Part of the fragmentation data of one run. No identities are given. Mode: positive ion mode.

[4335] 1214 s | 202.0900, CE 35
S >50%	185.0114 132.1162 113.0199
M 10-50%	159.0830 156.1268
W <10%	122.0487 85.0237

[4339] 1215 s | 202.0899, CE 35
S >50%	184.9566 132.0262 112.9971
M 10-50%	156.1227 98.0850
W <10%	159.1113 88.1073 85.0521 81.0652

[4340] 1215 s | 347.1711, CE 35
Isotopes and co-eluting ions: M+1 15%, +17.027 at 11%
S >50%	328.7827
M 10-50%	337.9231 323.8654 319.1067 311.2706 302.1726 286.8389 259.2279 258.1530 256.9641 243.3090 237.2166 216.1852 201.1508 185.0354
W <10%	318.3835 303.0483 215.2235

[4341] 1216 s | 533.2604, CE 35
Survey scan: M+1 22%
S >50%	516.1554 515.2673 497.8279 370.7745
M 10-50%	524.1938 514.3847 501.0430 489.2479 480.3691 466.5059 455.0265 451.7208 391.4484 371.3904 362.2495 309.1171 284.1734 209.0850

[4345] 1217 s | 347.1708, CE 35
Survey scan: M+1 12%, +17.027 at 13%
S >50%	338.0626 329.1324
M 10-50%	333.3591 329.9175 325.8859 315.1629 303.1342 290.2890 289.0037 287.0632 275.8337 266.1557 259.2722 227.0794 226.2429 216.1269 215.1617 161.9541

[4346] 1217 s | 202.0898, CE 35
S >50%	184.9940 132.0177 113.0882
M 10-50%	156.1380
W <10%	159.1101 88.0403 85.0440

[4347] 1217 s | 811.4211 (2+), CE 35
S >50%	736.7966 680.2159
M 10-50%	1165.5640 1164.4834 788.5349 737.4999 722.7681 680.9329 666.2315
W <10%	1222.5679 1166.5059 1066.4727 995.4017 802.0228 793.6727 727.9974 723.4410 666.8622

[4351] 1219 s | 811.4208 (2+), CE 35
S >50%	736.9083
M 10-50%	1165.4469 788.3392 722.8057 680.9647 680.2462
W <10%	1222.5563 1221.6117 1166.4489 1164.4771 1066.4929 1065.5247 793.6552 788.9756 737.8715 728.1257 723.4942 666.1625

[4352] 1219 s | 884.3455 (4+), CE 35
S >50%	1086.4034 1080.4435 1067.3579 871.5516 869.0147 866.9284
M 10-50%	1124.3789 1087.0693 1085.7855 1074.4231 1069.2606 1061.3838 1055.8076 870.8795 864.9680 864.2735 855.7374 839.2166

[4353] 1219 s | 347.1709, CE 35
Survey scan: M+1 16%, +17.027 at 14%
S >50%	338.1096
M 10-50%	330.1895 329.2337 266.2445 256.2872
W <10%	339.0937 325.6735 319.0749 311.2185 308.2278 306.2651 299.2095 292.9060 289.0919 279.1126 263.0555 258.1815 128.1395

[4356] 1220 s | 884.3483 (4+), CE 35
S >50%	1086.3480 1080.8718 1067.1797 871.4603 868.7656 866.7026 864.3966 847.4273
M 10-50%	1118.9022 1080.1860 1074.4675 1067.8656 1061.5044 869.5214 859.7623 855.9692 851.5405 835.0436

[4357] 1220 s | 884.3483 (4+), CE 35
S >50%	1086.3274 1080.3289 1061.3632 871.2390 868.7032
M 10-50%	1130.1307 1106.5468 1074.8206 1067.5732 1066.9684 1055.5823 866.7150 864.2073 861.9918 855.7986 851.5292 839.3430 834.9537

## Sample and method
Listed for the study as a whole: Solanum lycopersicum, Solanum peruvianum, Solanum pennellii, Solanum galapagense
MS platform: LTQ-FT (Thermo Fisher Scientific)
Sample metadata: cultivar: Micro-Tom; tissue: fruit; organism: Solanum lycopersicum
Title: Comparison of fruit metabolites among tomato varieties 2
